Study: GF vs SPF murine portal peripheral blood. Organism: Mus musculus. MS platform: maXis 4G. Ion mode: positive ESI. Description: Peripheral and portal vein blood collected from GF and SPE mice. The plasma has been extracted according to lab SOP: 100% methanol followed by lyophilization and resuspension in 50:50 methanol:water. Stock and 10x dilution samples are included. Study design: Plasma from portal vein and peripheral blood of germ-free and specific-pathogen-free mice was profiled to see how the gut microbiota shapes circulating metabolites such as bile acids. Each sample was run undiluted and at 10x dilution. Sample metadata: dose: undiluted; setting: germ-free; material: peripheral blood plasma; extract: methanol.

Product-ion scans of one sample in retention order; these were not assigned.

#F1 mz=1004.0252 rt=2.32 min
strong (>30%): 943.9963 945.0090
medium (5-30%): 86.0953 306.8703 762.2732 601.6657 534.6844 803.7380 946.0266 821.8280 822.8171 543.9595 707.5682 756.2681

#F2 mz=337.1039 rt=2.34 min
strong (>30%): 337.1073
medium (5-30%): 246.9224 253.0601 173.9177 276.9932 180.8959 284.9945 272.9792 257.0727 198.9327 264.9529 201.0341 263.0162 277.2213

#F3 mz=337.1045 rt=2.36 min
strong (>30%): 337.1031
medium (5-30%): 221.9763 185.9015 254.7893 232.8785 249.0124 273.9599 188.0381 285.1088 295.2010 313.8743 237.1002 288.8177 216.9632

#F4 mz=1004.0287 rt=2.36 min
strong (>30%): 943.9948 944.9933
medium (5-30%): 664.7068 623.8432 922.0094 136.0398 799.5674 845.1786 946.0228 870.1579 750.6433 778.7610 767.6974 806.6942

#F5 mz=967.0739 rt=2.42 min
strong (>30%): 922.0106 923.0092
medium (5-30%): 483.7132 682.0721 311.8412 817.7641 228.9088 321.9436 921.9412 688.9856 550.3820 238.9524 299.9280 713.1999

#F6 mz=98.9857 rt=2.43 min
strong (>30%): 98.9855
weak (<5%): 80.9936 80.9716

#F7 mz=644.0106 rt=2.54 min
strong (>30%): 644.0093
medium (5-30%): 477.8962 304.9173 564.9153 465.7422 513.1124 517.9081 458.9051 281.9237 318.8508 481.4860 336.9086 534.8610 399.2021

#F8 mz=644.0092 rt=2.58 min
strong (>30%): 644.0107
medium (5-30%): 494.9517 482.4409 203.8123 496.5282 221.0634 377.4494 608.9450 334.8200 483.8277 356.9539 352.8767 479.9044 428.9081

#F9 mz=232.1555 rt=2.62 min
strong (>30%): 232.1532 85.0294
medium (5-30%): 169.0281 179.9752 213.9172 127.0080 141.9862 208.8855 114.9538 173.0854 225.0177 142.9795 179.0149 180.9754

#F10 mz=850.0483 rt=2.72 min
strong (>30%): 808.0015 808.9931
medium (5-30%): 850.0439 675.9806 317.9360 543.9620 115.0361
weak (<5%): 431.9669 717.0499 311.8995 316.3351 290.9259 534.7362 622.0315

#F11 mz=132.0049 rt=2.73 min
strong (>30%): 84.9605
medium (5-30%): 100.9906 114.0244 113.0519 102.9726 120.0261 117.0292 115.0223 122.0171
weak (<5%): 86.1005 110.9730

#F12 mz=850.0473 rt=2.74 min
strong (>30%): 808.0029
medium (5-30%): 809.0183 850.0452 676.0026 367.8770
weak (<5%): 642.3246 559.7881 524.7222 298.8647 622.0267 509.7351 584.9178 655.8243 503.3549

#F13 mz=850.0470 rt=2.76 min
strong (>30%): 808.0083
medium (5-30%): 809.0032 850.0438 227.9273 246.9213 675.9872 431.9417 655.9778 225.9334 630.2253 111.9799 154.9999 436.9471 662.2075

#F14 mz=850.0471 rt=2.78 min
strong (>30%): 808.0014
medium (5-30%): 809.0067 850.0384 248.9188 319.9402 756.0394 115.0375 339.9365 236.9632 328.9724
weak (<5%): 675.9595 584.5303 216.9553 225.9210

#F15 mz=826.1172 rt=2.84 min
strong (>30%): 622.0273 205.0978
medium (5-30%): 188.0697 623.0273 331.9511 455.9902
weak (<5%): 146.0616 206.1021 539.9998 822.0200 159.0951 624.0434 477.9895 205.0678

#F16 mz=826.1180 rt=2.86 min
strong (>30%): 622.0295
medium (5-30%): 188.0704 205.0978 623.0294 146.0598 206.1017 144.0819 393.9717
weak (<5%): 331.9521 269.9361 539.9991 267.9403 601.0186 541.0118

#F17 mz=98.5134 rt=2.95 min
strong (>30%): 96.0096 87.0055
medium (5-30%): 80.9738

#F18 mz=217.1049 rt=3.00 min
strong (>30%): 217.1059
medium (5-30%): 192.9975 195.0161 205.9021 146.9923 115.0765 144.9587 153.0701 116.9862 165.0039 125.9848 174.9577 95.0091 166.9863

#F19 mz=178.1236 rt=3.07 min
strong (>30%): 178.1234
medium (5-30%): 149.0111 117.9339 160.0801 120.0085 143.0116 130.9630 137.0784 117.9957 143.0704 156.0629 131.0019 158.9942 135.9450

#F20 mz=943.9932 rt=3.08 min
strong (>30%): 943.9925
medium (5-30%): 196.9419 677.9052 480.8261 515.8068 757.8333 549.3491 568.7994 767.8179 940.9769 428.1676 778.8781 519.8180 455.7941

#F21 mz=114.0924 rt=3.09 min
strong (>30%): 114.0920
medium (5-30%): 90.9481 110.9752 95.0850 93.0210 85.0636 100.9436

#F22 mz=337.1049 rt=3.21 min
strong (>30%): 337.1087
medium (5-30%): 120.0804 307.1353 148.9668 314.9625 242.0752 258.9807 237.0242 265.0748 148.0557 131.0887 233.0193 248.0884 129.0542

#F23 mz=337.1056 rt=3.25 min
strong (>30%): 337.1070
medium (5-30%): 181.0844 302.9305 156.0652 320.0829 210.9818 332.2111 277.0029 210.8957 118.9207 123.0435 209.0168 120.0827 170.9030

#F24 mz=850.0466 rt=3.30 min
strong (>30%): 807.9971
medium (5-30%): 809.0005 850.0537 810.0070 635.8757
weak (<5%): 675.9896 807.8704 310.8212 462.2925 451.9571 598.9950 677.0047 480.8934 667.5752

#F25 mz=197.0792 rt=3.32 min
strong (>30%): 117.0388 134.1027 97.0664 174.9788 159.0173 139.0744 98.9841 157.0088 179.0015 181.9569 84.9591 116.9878 85.9451 135.0110

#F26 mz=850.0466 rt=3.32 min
strong (>30%): 808.0004
medium (5-30%): 850.0435 809.0017 299.9219 503.3329 227.0937 230.9218 659.0264 244.9512 683.5744 377.9035 519.4695 162.0108 227.8993

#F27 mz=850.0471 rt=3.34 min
strong (>30%): 808.0042 808.9982
medium (5-30%): 850.0517 675.9802 719.0594 441.3453 197.0855 702.6480 227.9313 454.0914 566.3984 350.0382 750.6735 225.9344

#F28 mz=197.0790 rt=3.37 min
strong (>30%): 197.0779
medium (5-30%): 123.0406 174.9726 112.0294 179.0940 118.9128 133.0555 83.0086 95.0840 150.9913 123.0258 123.0812 125.0199 165.0229

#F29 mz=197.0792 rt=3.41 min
strong (>30%): 197.0792
medium (5-30%): 123.0443 138.0787 154.0067 125.0266 174.9876 104.0130 83.0135 156.9720 154.9538 171.1057 77.0622 149.0182
weak (<5%): 126.9949

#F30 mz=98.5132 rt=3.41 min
strong (>30%): 87.0059 96.0092 78.0003

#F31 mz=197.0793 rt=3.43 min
strong (>30%): 197.0818
medium (5-30%): 123.0428 83.0115 169.1346 135.9529 161.0801 113.9660 175.0269 139.0747 154.2008 137.0961 166.0854 109.1008 154.9355

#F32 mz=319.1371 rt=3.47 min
strong (>30%): 319.1357
medium (5-30%): 261.1336 188.0727 303.1345 275.9676 277.9104 254.0660 262.9875 244.0593 171.1495 144.0442 271.0858 171.1008 130.1605

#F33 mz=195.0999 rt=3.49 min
strong (>30%): 195.0986
medium (5-30%): 135.0409 162.9980 115.9505 181.0651 182.0530 138.0030 107.0489 171.9596 89.0603 146.9046 190.0744 131.9498 99.0491

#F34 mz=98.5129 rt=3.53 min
strong (>30%): 77.0026 82.9946 87.0052

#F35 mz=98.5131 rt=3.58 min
strong (>30%): 87.0044 96.0108
medium (5-30%): 79.0176 80.0120

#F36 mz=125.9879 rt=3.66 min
strong (>30%): 84.9615
medium (5-30%): 97.0280 88.0244 112.0308 115.9693 83.0529 115.9455 109.0668 110.0377
weak (<5%): 102.9899 97.0656 116.9778

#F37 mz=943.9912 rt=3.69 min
strong (>30%): 943.9942
medium (5-30%): 383.4135 575.2423 288.9086 742.5288 530.8237 628.8632 552.9171 885.6979 749.9495 298.2445 669.6712 915.7142 695.9879

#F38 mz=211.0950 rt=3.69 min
strong (>30%): 211.0914
medium (5-30%): 146.9979 143.9996 165.0566 148.9407 101.9849 99.0716 140.0752 203.9343 151.0724 86.0965 193.9330 203.0607 162.0103

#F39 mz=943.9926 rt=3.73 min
strong (>30%): 943.9996
medium (5-30%): 386.8949 681.5225 188.0728 226.9129 392.1335 588.7936 223.8934 812.8126 318.9726 209.0744 817.4642 397.8321 442.8099

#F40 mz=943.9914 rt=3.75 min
strong (>30%): 943.9966
medium (5-30%): 737.3810 466.9349 450.7169 507.9107 489.1098 396.1805 523.5073 762.3217 901.8646 498.8728 224.0972 397.0412 795.8987

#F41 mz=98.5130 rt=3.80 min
strong (>30%): 96.0108 87.0042 77.9983 97.0010

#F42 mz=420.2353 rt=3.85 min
strong (>30%): 86.0985 420.2394
medium (5-30%): 171.1142 143.1203 162.9877 212.1025 348.9362 209.1401 399.1973 380.9213 87.1024 193.0815 217.8841 259.0061

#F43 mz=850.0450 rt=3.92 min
strong (>30%): 808.0004
medium (5-30%): 808.9924 675.9845 850.0509 543.9603 500.8292 245.9381 695.9937
weak (<5%): 431.9438 656.6058 335.9842 561.3486 125.9939 326.9786

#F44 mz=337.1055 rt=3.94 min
strong (>30%): 337.1033
medium (5-30%): 265.0797 165.0918 84.0836 282.9922 278.9791 107.9508 212.1238 213.1145 198.0901 246.9816 217.9601 282.0471 143.0715

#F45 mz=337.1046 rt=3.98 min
strong (>30%): 337.1068
medium (5-30%): 228.1169 284.9627 84.0455 242.9870 193.0807 266.0347 207.9697 169.0164 182.8356 77.0062 191.0283 264.8563 165.0796

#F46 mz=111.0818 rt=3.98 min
strong (>30%): 87.0049 111.0818 78.0000
medium (5-30%): 96.0116 88.0233 105.0152 88.0068 97.0268 98.0076 99.0187 87.0801 96.0394 103.0259 93.0698

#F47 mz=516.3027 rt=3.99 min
strong (>30%): 499.2703
medium (5-30%): 500.2855 155.0698 177.1128 499.2286 222.1039 400.9261 322.9064 75.0498 457.8460 309.0707 433.2055 334.8548 363.0340

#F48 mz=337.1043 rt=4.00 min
strong (>30%): 337.1060
medium (5-30%): 261.9802 316.0140 303.0601 205.0440 240.9836 299.9729 269.0382 173.1369 209.0764 175.0227 191.9213 182.9403 251.0676

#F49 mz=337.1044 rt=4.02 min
strong (>30%): 337.1093
medium (5-30%): 257.0585 192.8814 290.8806 220.1408 287.0388 187.9471 244.0663 268.0099 167.9362 199.9742 202.0597 295.0583 149.0100

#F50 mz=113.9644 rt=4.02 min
strong (>30%): 113.9663 91.0012 91.0238
medium (5-30%): 101.0048 88.0232 90.9483 97.9929 100.9371

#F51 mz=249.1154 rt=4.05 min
strong (>30%): 249.1186
medium (5-30%): 174.0749 183.0103 215.0217 184.9923 191.0720 207.0560 225.0246 197.1307 172.9505 130.9991 128.9929 84.9625 137.0927

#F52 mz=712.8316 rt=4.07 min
strong (>30%): 712.8287 169.0628 247.1340 672.9955 704.3393 247.0854
medium (5-30%): 354.8882 364.9312 377.8637 539.4282 253.1279 502.2413 478.8580 213.0882

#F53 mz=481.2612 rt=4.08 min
strong (>30%): 481.2578
medium (5-30%): 450.5048 155.1108 379.9665 401.0465 433.4099 420.4147 258.9901 112.0444 210.9581 458.2333 176.9834 180.9087 274.9921

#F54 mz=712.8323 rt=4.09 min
strong (>30%): 712.8284
medium (5-30%): 129.1082 418.1980 496.4427 562.1490 356.9266 118.0917 505.1210 585.8633 203.1009 596.5018 630.0840 431.8772 586.5225

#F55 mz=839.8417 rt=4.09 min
strong (>30%): 839.8362
medium (5-30%): 171.0776 217.0842 560.2476 552.2058 643.2235 464.1776 412.1811 762.7844 836.0508 288.0039 690.2076 327.1125 576.7151

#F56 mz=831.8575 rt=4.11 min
strong (>30%): 831.8605 189.0862 217.0821 821.3683 431.2270 438.9413
medium (5-30%): 318.1318 602.2553 212.0204 129.1052 517.4614 341.1090 559.2473 282.9846

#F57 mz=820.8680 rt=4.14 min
strong (>30%): 820.8686
medium (5-30%): 120.0785 733.8213 175.1065 129.0688 218.0902 169.0594 217.0814 232.1317 289.1479 129.1017 171.0774 203.1008 762.8252

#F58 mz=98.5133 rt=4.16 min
strong (>30%): 96.0104
medium (5-30%): 80.9713

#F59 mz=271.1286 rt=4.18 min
strong (>30%): 271.1318
medium (5-30%): 218.8702 176.9788 124.9908 169.0269 152.0557 135.0799 228.0081 244.0793 100.0481 105.0336 174.0737 191.0322 253.0635

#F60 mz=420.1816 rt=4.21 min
strong (>30%): 271.1261 86.0977 243.1329
medium (5-30%): 150.0621 272.1317 150.9412 130.8819 193.0847 225.1244 271.7152 104.0576 210.8957 366.9372 284.9838

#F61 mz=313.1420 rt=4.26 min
strong (>30%): 313.1404
medium (5-30%): 149.0627 139.0514 216.0821 277.0938 291.1252 166.0610 208.9872 296.9923 260.1205 261.0603 160.0983 131.9941 256.9557

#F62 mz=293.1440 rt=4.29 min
strong (>30%): 293.1427
medium (5-30%): 233.0696 189.0441 249.1183 126.0382 84.0453 98.9860 89.0651 145.0202 202.9508
weak (<5%): 162.0109 134.8987 281.0808 179.0651

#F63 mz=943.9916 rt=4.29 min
strong (>30%): 943.9848
medium (5-30%): 316.8915 668.0293 695.3357 353.9043 347.8851 587.0302 539.6281 602.8761 658.8865 661.2147 255.1535 426.7737 822.8474

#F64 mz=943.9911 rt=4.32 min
strong (>30%): 943.9938
medium (5-30%): 665.0132 705.4233 865.4272 544.7741 429.0319 532.5093 738.9666 274.0841 518.9160 277.0352 672.2216 82.9476 279.1205

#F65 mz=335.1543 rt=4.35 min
strong (>30%): 335.1535
medium (5-30%): 161.0650 313.1434 189.0443 89.0611 251.0839 260.1098
weak (<5%): 145.0182 133.0867 144.0772 277.0931 230.1156 233.0757 208.0999

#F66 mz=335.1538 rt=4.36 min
strong (>30%): 335.1544
medium (5-30%): 313.1387 161.0655 260.1061 89.0605 163.0281 284.1086 206.0475 331.2256
weak (<5%): 189.0385 327.1702 317.0947 277.0933 117.0385

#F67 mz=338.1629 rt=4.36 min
strong (>30%): 338.1629
medium (5-30%): 336.1601 279.1178 335.1526 129.0493 327.1140
weak (<5%): 131.0718 251.1127 281.1629 195.0558 307.1687 336.1855 257.9559 329.9197

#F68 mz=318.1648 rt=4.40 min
strong (>30%): 318.1652
medium (5-30%): 109.0653 255.1140 243.0933 107.0503
weak (<5%): 192.8871 315.6622 107.0877 190.0502 161.0635 227.0618 177.1678 235.9883 270.9205

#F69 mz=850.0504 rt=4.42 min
strong (>30%): 807.9952
medium (5-30%): 847.4425 809.0055 245.9373 848.4460 675.9858 299.9322 850.0416 431.9384 314.8972 225.9332 265.8798 753.9894 285.0320

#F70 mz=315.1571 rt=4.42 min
strong (>30%): 315.1570 149.0627
medium (5-30%): 135.0817 189.0426 191.9670 144.0700 207.0505 163.0252 225.0427 99.0470 150.0624 164.0100 300.1505 240.1183

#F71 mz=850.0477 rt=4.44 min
strong (>30%): 807.9995
medium (5-30%): 847.4440 850.0424 245.9370 808.9919 391.9307 848.4620 299.9319 317.9389 637.0081 225.9345 497.9695 268.9295 569.8564

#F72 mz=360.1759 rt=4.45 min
strong (>30%): 360.1760
medium (5-30%): 89.0609
weak (<5%): 357.6724 133.0883 358.1595 279.1006 261.1375 166.0894 186.1022 233.0673 177.1014 233.0373 343.9202 208.0645

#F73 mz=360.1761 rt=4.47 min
strong (>30%): 360.1768
medium (5-30%): 133.0840 89.0594 164.9842 155.0971 166.0888
weak (<5%): 185.0120 336.1594 144.0744 267.1227 183.8849 203.1045 105.0340 272.0547

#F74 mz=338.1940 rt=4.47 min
strong (>30%): 144.0794 189.0430 89.0625 277.0918 218.1006 233.0708 133.0823 87.0462 251.0816 315.1548 145.0194 196.0866 166.0877 134.0911

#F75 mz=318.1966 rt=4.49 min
strong (>30%): 89.0608 133.0868 177.1135
medium (5-30%): 124.0809 102.0685 134.0873 155.1002 80.0546 199.1246 265.1662 90.0627 111.0763 222.1271 143.0402

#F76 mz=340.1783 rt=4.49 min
strong (>30%): 340.1791
weak (<5%): 338.1684 89.0606 144.0742 338.1041 207.0662 166.0926 227.0869 212.8694 136.9312 177.1070 263.1561 275.9883 338.6596

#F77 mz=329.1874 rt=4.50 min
strong (>30%): 89.0600 133.0877 144.0792
medium (5-30%): 166.0880 177.1127 199.1280 221.1449 236.9348 178.1134 294.9469 147.0031 156.1051 244.1601 199.7608

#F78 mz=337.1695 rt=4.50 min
strong (>30%): 337.1687
medium (5-30%): 315.1549 188.1022 166.0925 89.0603 145.0155 133.0883 174.0724 277.0942
weak (<5%): 233.0697 177.1137 251.0810 272.1311 155.9023

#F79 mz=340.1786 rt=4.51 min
strong (>30%): 340.1778
medium (5-30%): 338.1098 338.1657 232.0454 191.9782 273.0813 109.0709 215.0341 221.0638 227.0693 305.1420
weak (<5%): 219.1070 316.1667 293.0958

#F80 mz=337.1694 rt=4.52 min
strong (>30%): 337.1695
medium (5-30%): 166.0919 89.0623 315.1543 282.9500 177.0062 229.0736 233.0812 120.0800 228.1077 303.0357 222.0109 245.0719 294.9032

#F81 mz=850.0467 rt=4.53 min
strong (>30%): 807.9996
medium (5-30%): 809.0071 675.9866 245.9401 850.0466 248.9167 807.9231 543.9168 317.9349 552.0063 586.9202 847.4276 543.9627 550.9351

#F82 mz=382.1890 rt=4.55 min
strong (>30%): 382.1902
medium (5-30%): 89.0612 379.6814
weak (<5%): 380.1806 252.1287 173.0802 305.1542 186.0925 380.6788 233.0688 133.0900 99.0440 243.1205 347.1735

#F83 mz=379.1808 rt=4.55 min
strong (>30%): 379.1808
medium (5-30%): 89.0623 357.1697 133.0886 163.0289 371.1973 303.1420 252.1254
weak (<5%): 87.0438 335.6610 155.0665 304.1360 129.0563 182.0704

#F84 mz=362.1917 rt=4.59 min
strong (>30%): 362.1910
medium (5-30%): 89.0606
weak (<5%): 360.1887 359.6852 177.1183 133.0875 175.1004 210.1171 152.0590 140.9170 112.0512 158.9908 345.0837 360.6835

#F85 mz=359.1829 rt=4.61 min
strong (>30%): 359.1841
medium (5-30%): 133.0903 210.1161 273.1154 200.1004 244.0082 292.9930 321.1418 183.0786 240.1130 115.0765 277.0891 249.9377 233.0844

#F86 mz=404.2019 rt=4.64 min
strong (>30%): 404.2022
medium (5-30%): 401.6937 402.1977 393.2097 89.0617
weak (<5%): 133.0857 274.1397 86.0968 99.0434 401.2026 252.1305 189.0424 240.1278 296.1560

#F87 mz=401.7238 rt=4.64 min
strong (>30%): 393.2122 89.0612 133.0883 189.0448 393.7069 230.1141
medium (5-30%): 260.1084 208.1014 186.0890 391.1918 296.1556 252.1279 379.1808 349.1739

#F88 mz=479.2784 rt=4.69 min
strong (>30%): 434.1972 89.0621 133.0872 371.2290 195.1238 111.0473 287.1465 331.1749 423.2079 87.0457
medium (5-30%): 423.7139 452.1899 175.0992 392.0685

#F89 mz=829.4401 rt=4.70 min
strong (>30%): 829.4396
weak (<5%): 825.5007 826.4944 177.1193 809.4727 827.4971 87.0453 99.0453 347.1230 134.0887

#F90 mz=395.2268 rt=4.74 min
strong (>30%): 89.0605 133.0865 188.1038 166.0918 144.0790 177.1122
medium (5-30%): 210.1188 221.1389 199.1272 232.1344 102.0677 393.2992 87.0470 155.0984

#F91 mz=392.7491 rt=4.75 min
strong (>30%): 89.0604 133.0884 177.1128
medium (5-30%): 199.1270 166.0915 221.1402 144.0795 124.0828 155.0978 210.1173 80.0552 131.0715 188.1043 178.1183
